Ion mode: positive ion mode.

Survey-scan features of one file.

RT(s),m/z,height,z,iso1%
544,108.514,1.4e1,-,-
544,513.076,1.1e1,-,-
544,109.967,9.1e0,-,-
545,182.964,3.0e1,-,-
545,425.134,1.9e1,-,-
545,108.962,1.8e1,-,-
545,179.992,3.0e0,-,-
546,239.000,6.1e0,-,-
547,222.049,2.5e1,-,-
547,172.979,1.5e1,-,-
547,110.979,1.4e1,-,-
547,159.960,1.1e1,-,-
547,493.093,1.0e1,-,-
547,202.931,5.1e0,-,-
548,790.387,2.5e1,-,-
548,471.250,1.8e1,-,-
548,142.989,1.8e1,-,-
548,492.099,1.5e1,-,-
548,415.129,1.2e1,-,-
548,153.129,1.2e1,-,-
549,487.095,1.8e1,-,-
549,102.507,1.7e1,-,-
549,111.520,1.5e1,-,-
549,433.240,1.5e1,-,-
549,127.036,7.1e0,-,-
550,325.050,2.4e1,-,-
550,223.051,1.8e1,-,-
550,178.990,1.3e1,-,-
550,222.560,7.1e0,-,-
551,130.968,1.4e1,-,-
551,102.091,1.4e1,-,-
551,297.089,1.3e1,-,-
551,263.881,4.2e0,-,-
552,154.970,2.4e1,-,-
552,108.965,1.5e1,-,-
552,245.886,1.1e1,-,-
553,100.105,7.1e0,-,-
553,211.428,7.1e0,-,-
553,155.970,6.1e0,-,-
553,165.981,5.1e0,-,-
553,171.971,3.2e0,-,-
554,266.894,9.8e0,-,-
555,142.993,2.0e1,-,-
555,118.964,1.1e1,-,-
555,100.371,6.1e0,-,-
557,153.960,1.8e1,-,-
557,121.958,5.1e0,-,-
558,128.035,5.1e0,-,-
558,102.129,3.0e0,-,-
559,182.960,2.7e1,-,-
559,111.517,1.6e1,-,-
559,313.906,1.5e1,-,-
559,391.804,3.0e0,-,-
560,128.949,1.9e1,-,-
560,114.970,1.8e1,-,-
560,158.004,1.4e1,-,-
560,304.856,1.0e1,-,-
561,126.967,1.1e1,-,-
562,154.965,2.9e1,-,-
562,306.878,1.3e1,-,-
563,241.884,1.5e1,-,-
563,102.008,5.1e0,-,-
563,100.308,5.1e0,-,-
564,112.018,2.0e1,-,-
564,183.925,9.1e0,-,-
564,101.100,6.5e0,-,-
565,281.047,1.2e1,-,-
565,118.964,9.1e0,-,-
565,161.968,6.1e0,-,-
566,297.088,1.8e1,-,-
566,223.993,9.1e0,-,-
566,109.512,5.1e0,-,-
567,158.001,1.4e1,-,-
567,185.983,1.1e1,-,-
569,245.875,1.3e1,-,-
569,109.965,9.1e0,-,-
569,155.972,9.1e0,-,-
569,103.961,7.1e0,-,-
570,110.979,9.9e0,-,-
570,156.996,9.4e0,-,-
570,195.996,8.1e0,-,-
571,100.956,1.6e1,-,-
572,112.956,2.0e1,-,-
572,144.966,7.2e0,-,-
572,284.910,6.1e0,-,-
572,159.961,5.1e0,-,-
572,101.457,4.1e0,-,-
574,100.440,1.1e1,-,-
575,187.925,2.7e1,-,-
575,114.965,1.7e1,-,-
575,293.883,1.4e1,-,-
575,116.972,1.2e1,-,-
575,183.925,1.2e1,-,-
575,189.926,1.1e1,-,-
576,186.987,2.6e1,-,-
576,126.970,1.0e1,-,-
578,130.968,1.5e1,-,-
579,243.886,2.6e1,-,-
579,182.966,2.5e1,-,-
579,295.892,1.1e1,-,-
579,153.126,9.1e0,-,-
579,102.008,6.1e0,-,-
579,100.651,5.1e0,-,-
579,109.512,4.1e0,-,-
580,119.957,1.6e1,-,-
580,313.910,1.1e1,-,-
580,108.516,1.1e1,-,-
580,281.047,7.1e0,-,-
581,135.969,1.8e1,-,-
581,101.073,1.0e1,-,-
581,302.871,6.1e0,-,-
581,149.928,5.6e0,-,-
582,211.428,6.1e0,-,-
582,100.328,4.1e0,-,-
583,154.968,2.7e1,-,-
584,112.958,1.8e1,-,-
584,185.924,1.7e1,-,-
584,102.507,1.4e1,-,-
585,184.928,2.2e1,-,-
585,114.970,2.0e1,-,-
585,241.888,1.6e1,-,-
586,297.077,1.4e1,-,-
586,245.881,1.0e1,-,-
588,119.958,1.3e1,-,-
588,250.867,1.2e1,-,-
588,156.992,1.2e1,-,-
589,178.990,1.7e1,-,-
589,223.993,1.1e1,-,-
589,111.518,1.0e1,-,-
589,153.129,6.1e0,-,-
590,108.516,1.1e1,-,-
590,109.971,1.1e1,-,-
591,128.955,1.3e1,-,-
591,156.966,8.1e0,-,-
591,108.909,5.1e0,-,-
592,171.143,9.1e0,-,-
592,179.073,7.1e0,-,-
593,125.967,2.3e1,-,-
593,100.960,1.9e1,-,-
593,149.934,9.5e0,-,-
593,102.962,7.1e0,-,-
594,147.940,1.7e1,-,-
594,391.274,1.3e1,-,-
595,243.881,2.8e1,-,-
595,241.886,2.3e1,-,-
595,111.118,6.9e0,-,-
595,286.896,4.1e0,-,-
596,111.969,6.1e0,-,-
596,102.089,5.1e0,-,-
596,128.029,5.1e0,-,-
597,102.010,1.3e1,-,-
597,297.077,1.2e1,-,-
597,159.973,8.1e0,-,-
597,153.126,8.1e0,-,-
597,129.131,6.1e0,-,-
597,204.965,4.1e0,-,-
598,185.992,1.2e1,-,-
598,223.989,1.2e1,-,-
598,267.892,1.2e1,-,-
598,130.968,1.1e1,-,-
599,245.879,1.2e1,-,-
599,117.928,5.7e0,-,-
600,100.157,5.7e0,-,-
601,111.521,1.8e1,-,-
601,128.951,1.7e1,-,-
601,178.994,1.6e1,-,-
602,100.956,1.2e1,-,-
603,182.963,2.5e1,-,-
603,297.085,1.4e1,-,-
603,350.259,7.1e0,-,-
603,163.964,4.3e0,-,-
604,102.967,8.2e0,-,-
604,155.971,5.1e0,-,-
605,100.960,2.0e1,-,-
605,102.507,1.6e1,-,-
605,250.866,1.2e1,-,-
605,149.934,1.0e1,-,-
605,133.931,7.1e0,-,-
606,108.514,1.3e1,-,-
607,185.986,9.1e0,-,-
608,135.970,2.1e1,-,-
608,112.957,1.9e1,-,-
608,185.919,1.7e1,-,-
608,128.029,1.3e1,-,-
609,183.930,1.1e1,-,-
610,114.966,2.0e1,-,-
610,100.431,4.1e0,-,-
611,130.970,1.1e1,-,-
611,135.114,9.2e0,-,-
612,153.954,1.0e1,-,-
612,211.425,5.1e0,-,-
613,140.952,2.8e1,-,-
613,142.992,2.7e1,-,-
613,391.286,1.4e1,-,-
613,110.977,1.1e1,-,-
613,118.963,8.8e0,-,-
613,112.516,8.1e0,-,-
613,109.517,6.1e0,-,-
614,313.907,1.2e1,-,-
615,100.956,1.4e1,-,-
